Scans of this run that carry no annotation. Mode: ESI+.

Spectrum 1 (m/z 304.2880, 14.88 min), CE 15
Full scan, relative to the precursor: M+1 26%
58.0685   5; 71.0805   26; 91.0558   16; 93.0731   4; 120.0228   3; 123.1193   4; 134.8979   2; 191.1147   2; 192.1779   2; 203.1717   2; 212.2304   38; 213.2239   2; 213.2300   4; 213.2379   9; 214.2460   5; 218.7711   4; 249.2245   4; 251.7589   3; 290.2065   2; 294.2539   5; 304.2882   100

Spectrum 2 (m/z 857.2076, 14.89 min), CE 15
74.0638   23; 207.1460   17; 325.3253   45; 372.1803   100; 426.2571   17; 459.5169   27; 459.9539   28; 462.2519   16; 502.7931   38; 533.8203   20; 635.9958   31; 657.2183   16; 666.4019   18; 673.3026   17; 678.3409   30; 682.5801   22; 711.3646   39; 721.9830   30; 726.4473   15; 727.3340   23; 736.0869   16; 754.5109   22; 761.6799   15; 762.0163   26; 773.2744   20; 780.3466   17; 792.7180   27; 795.6036   15; 796.6826   31; 801.1785   16; 822.5241   20; 822.7076   43; 843.6826   51; 851.3916   82; 855.4630   29; 857.1980   43

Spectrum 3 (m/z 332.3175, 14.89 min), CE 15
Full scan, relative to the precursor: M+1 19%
91.0569   20; 92.0587   1; 240.2624   49; 241.2649   8; 332.3174   100

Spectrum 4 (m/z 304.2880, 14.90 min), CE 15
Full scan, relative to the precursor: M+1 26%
84.0838   2; 91.0566   32; 212.2321   35; 213.2386   5; 221.0083   2; 238.8794   3; 244.1879   2; 265.0125   2; 286.2069   2; 287.1296   3; 289.2030   5; 289.2109   5; 290.1843   4; 304.2875   100

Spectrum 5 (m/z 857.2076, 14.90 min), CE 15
84.0834   39; 120.0801   39; 233.1541   35; 243.2859   51; 407.2147   44; 452.1913   29; 459.2283   32; 486.7547   34; 511.7382   32; 556.2017   34; 586.3068   24; 595.3249   28; 596.6346   37; 602.6323   66; 616.7938   39; 617.8635   30; 618.8213   33; 630.6558   40; 636.6679   35; 654.5093   64; 662.2899   27; 674.4611   57; 680.0569   39; 699.3168   37; 735.0012   29; 735.3159   29; 747.3721   71; 754.3334   29; 823.4278   30; 831.5367   45; 832.7389   51; 833.6003   100; 845.0673   53; 854.4446   27; 855.3719   69; 855.6837   65

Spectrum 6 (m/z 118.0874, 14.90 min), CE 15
115.6892   100

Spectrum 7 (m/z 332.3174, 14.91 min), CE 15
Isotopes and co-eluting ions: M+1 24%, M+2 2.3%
56.9260   3; 58.0699   1; 62.0479   2; 63.0941   3; 67.9339   4; 91.0574   19; 92.0590   2; 94.0863   2; 96.9821   2; 102.1287   2; 118.8689   2; 147.1038   2; 156.1044   2; 170.9564   2; 184.8363   2; 240.2617   42; 241.2643   9; 256.8051   2; 261.2547   1; 323.2483   2; 326.0437   1; 332.3178   100

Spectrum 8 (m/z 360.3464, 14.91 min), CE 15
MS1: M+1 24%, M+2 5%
69.0719   2; 73.9775   3; 91.0564   27; 103.0568   3; 125.0376   3; 143.0863   6; 156.1767   2; 200.1175   2; 202.8865   2; 254.7932   2; 268.2894   64; 269.2920   11; 269.2978   6; 302.8788   2; 347.2397   7; 348.0418   2; 352.7351   2; 360.3454   100

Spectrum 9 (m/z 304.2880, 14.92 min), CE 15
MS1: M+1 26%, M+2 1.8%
78.9016   6; 91.0567   29; 91.1252   3; 92.0614   5; 143.0844   2; 146.8181   2; 157.0724   2; 170.0957   3; 177.1343   5; 195.8132   7; 205.9901   2; 212.2312   37; 213.2354   3; 214.2380   3; 228.0676   4; 247.1001   4; 284.8493   5; 304.2883   100

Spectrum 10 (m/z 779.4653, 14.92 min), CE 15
72.0826   15; 138.0843   33; 157.0958   18; 186.1266   19; 209.0889   23; 251.1456   18; 254.0703   15; 311.8018   15; 427.2504   16; 466.2042   25; 502.2886   18; 542.4528   15; 550.3516   14; 554.2831   27; 566.2689   20; 567.2410   20; 595.8234   18; 609.9702   34; 630.2731   14; 636.5936   21; 644.2198   25; 664.6821   16; 670.1429   54; 682.3295   38; 703.7168   17; 726.4587   71; 726.6740   100; 727.1415   35; 730.8688   29; 739.0573   30; 744.9811   34; 754.3067   14; 758.3616   30; 764.3663   17; 765.0208   34; 775.7437   16

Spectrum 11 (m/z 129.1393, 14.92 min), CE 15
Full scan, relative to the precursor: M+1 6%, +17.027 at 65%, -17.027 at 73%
75.6777   65; 105.5484   37; 112.1149   100; 112.3154   33

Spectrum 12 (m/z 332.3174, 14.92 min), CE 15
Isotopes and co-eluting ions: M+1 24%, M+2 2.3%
91.0571   17; 92.0606   2; 240.2624   47; 241.2660   9; 332.3184   100

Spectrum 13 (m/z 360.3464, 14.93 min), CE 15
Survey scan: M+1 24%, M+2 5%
58.0710   4; 91.0561   11; 206.0661   2; 254.2410   2; 268.2916   57; 268.7408   3; 268.8829   3; 269.2909   8; 270.2414   3; 288.8422   2; 345.1026   2; 346.1366   3; 357.0439   2; 360.3475   100

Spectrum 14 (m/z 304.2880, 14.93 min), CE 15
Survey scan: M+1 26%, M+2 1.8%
85.0324   4; 88.9046   2; 91.0569   64; 92.0584   6; 92.0620   4; 112.1139   6; 129.1385   5; 161.0193   4; 162.0926   5; 164.0703   4; 188.1378   3; 194.9055   3; 212.1010   3; 212.2330   77; 213.2384   33; 226.9268   4; 229.1931   4; 230.2406   3; 248.1122   3; 260.7849   2; 261.1452   4; 268.9907   9; 287.0963   4; 288.1119   4; 288.2339   5; 288.7877   3; 291.2370   3; 304.2882   100

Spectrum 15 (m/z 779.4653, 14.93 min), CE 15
84.0849   52; 86.0994   69; 109.1045   25; 111.0903   34; 130.1048   25; 136.0773   25; 218.1448   25; 233.1131   32; 242.0705   25; 252.1475   36; 279.1352   29; 298.1450   34; 307.7822   29; 358.0569   42; 395.7289   38; 398.1838   27; 439.1653   29; 439.2026   37; 449.0701   25; 520.9518   26; 532.2710   35; 536.3026   28; 537.8444   56; 541.0937   31; 551.2135   40; 591.2478   25; 615.8370   38; 662.0331   28; 685.3450   30; 687.0273   100; 699.6883   46; 705.7030   36; 713.9913   31; 719.3591   39; 753.4302   29; 771.6114   46

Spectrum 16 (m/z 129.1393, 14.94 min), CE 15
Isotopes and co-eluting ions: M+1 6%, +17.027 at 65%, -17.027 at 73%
84.0858   100

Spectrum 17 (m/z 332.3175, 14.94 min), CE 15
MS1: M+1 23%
91.0570   21; 202.9583   2; 240.2616   64; 241.2660   8; 293.9879   2; 332.3180   100

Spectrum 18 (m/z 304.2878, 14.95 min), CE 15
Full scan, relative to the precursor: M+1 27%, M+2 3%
58.0709   4; 91.0563   56; 102.8492   2; 102.8766   2; 121.0782   2; 157.9097   25; 187.8578   3; 190.9210   8; 212.1494   3; 212.2323   42; 213.2366   10; 220.1752   2; 248.9821   2; 274.1082   3; 275.1768   2; 288.2260   2; 289.7418   17; 290.1595   3; 304.2870   100

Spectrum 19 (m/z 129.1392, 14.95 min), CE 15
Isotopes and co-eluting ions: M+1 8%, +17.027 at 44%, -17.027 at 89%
62.1809   4; 69.6860   5; 75.5169   4; 96.2267   100

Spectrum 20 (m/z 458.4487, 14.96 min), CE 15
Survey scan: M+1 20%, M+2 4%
101.9499   5; 119.0328   3; 122.8572   5; 129.1047   6; 135.0806   11; 173.7898   14; 184.1087   6; 196.8795   6; 198.2189   8; 204.8772   6; 212.2318   26; 213.2366   10; 231.9575   3; 264.1653   4; 289.1455   2; 328.0860   4; 332.2029   2; 336.1946   3; 341.1425   4; 352.3822   4; 356.3242   3; 366.3936   50; 367.3954   10; 368.4036   2; 374.0530   2; 422.7361   3; 434.8048   3; 440.2414   4; 444.3200   2; 455.4649   4; 455.7434   2; 456.8703   4; 458.4464   100

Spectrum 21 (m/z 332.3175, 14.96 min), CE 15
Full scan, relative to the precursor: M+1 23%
91.0572   17; 240.2620   45; 241.2657   8; 287.7596   2; 332.3174   100

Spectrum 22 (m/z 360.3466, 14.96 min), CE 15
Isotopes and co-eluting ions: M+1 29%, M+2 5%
84.0858   1; 91.0573   23; 137.0956   1; 163.9751   9; 225.1802   2; 228.9291   1; 268.2913   31; 269.2946   10; 270.3007   1; 282.1340   1; 283.1806   1; 301.1543   2; 328.9493   1; 351.9598   1; 355.0223   1; 360.3469   100

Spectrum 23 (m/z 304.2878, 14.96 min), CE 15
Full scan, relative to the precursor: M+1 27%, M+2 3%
58.0677   4; 80.0501   3; 86.0971   3; 91.0573   35; 149.1069   4; 175.0839   5; 182.0816   4; 198.9120   5; 204.1696   4; 212.0968   3; 212.2328   100; 242.8397   3; 304.2882   86

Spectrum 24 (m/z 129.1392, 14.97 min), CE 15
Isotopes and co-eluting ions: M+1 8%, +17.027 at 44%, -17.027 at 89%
84.0858   39; 86.0611   52; 105.0716   40; 112.1145   100

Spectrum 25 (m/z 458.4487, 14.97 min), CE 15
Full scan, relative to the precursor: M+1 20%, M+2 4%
82.0304   8; 91.0564   7; 145.0912   9; 186.0159   9; 186.0900   7; 198.2156   4; 199.2191   9; 212.2333   20; 213.2268   5; 213.2357   19; 214.2394   13; 227.1043   5; 227.1125   4; 228.0943   11; 229.1294   3; 255.0989   4; 270.1873   6; 314.1469   14; 315.1653   7; 362.3294   4; 366.2263   4; 366.3952   36; 366.9508   13; 367.3948   27; 368.3246   3; 368.3971   29; 382.1549   6; 390.7342   4; 391.8758   8; 399.2780   8; 405.4370   5; 411.9894   8; 412.3319   5; 435.3316   4; 458.4512   100

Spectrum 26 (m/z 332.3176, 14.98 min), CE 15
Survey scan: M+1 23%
91.0564   18; 114.0304   2; 240.2619   51; 241.0109   2; 241.2652   7; 241.2726   2; 241.7592   3; 249.9621   4; 276.3098   3; 332.3174   100

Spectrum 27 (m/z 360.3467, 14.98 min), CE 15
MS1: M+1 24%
65.0429   3; 91.0566   15; 138.0793   2; 258.8676   1; 268.2899   43; 269.2918   2; 270.2961   3; 274.1021   3; 288.2083   1; 360.3476   100

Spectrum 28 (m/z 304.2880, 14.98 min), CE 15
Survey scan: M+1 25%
91.0565   43; 91.1243   2; 92.0608   8; 105.0693   3; 119.0719   5; 145.0622   3; 146.0589   2; 159.0938   2; 186.0979   1; 190.9614   2; 212.2321   42; 213.2371   6; 230.1451   2; 250.1261   2; 304.2872   100

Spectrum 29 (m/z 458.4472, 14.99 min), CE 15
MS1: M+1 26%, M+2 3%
58.0689   4; 91.0581   6; 95.0864   3; 152.1100   3; 156.0804   3; 172.1097   3; 180.9200   21; 184.2006   3; 200.0773   3; 200.1187   5; 212.2329   44; 212.8772   2; 214.2421   3; 229.1873   2; 270.1168   3; 303.2822   3; 308.1642   4; 314.0907   3; 320.7996   2; 347.2526   3; 349.0672   2; 349.7615   6; 350.9054   2; 366.3949   54; 367.3969   15; 367.4059   5; 380.6949   3; 384.6729   10; 401.2369   4; 442.1639   6; 443.1940   2; 458.4506   100

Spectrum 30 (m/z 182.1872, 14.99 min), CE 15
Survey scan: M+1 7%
100.1131   4; 106.0686   6; 113.0247   100; 122.0569   4; 141.1006   4; 168.0723   8; 182.1893   31

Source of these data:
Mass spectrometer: Waters SYNAPT G2-S
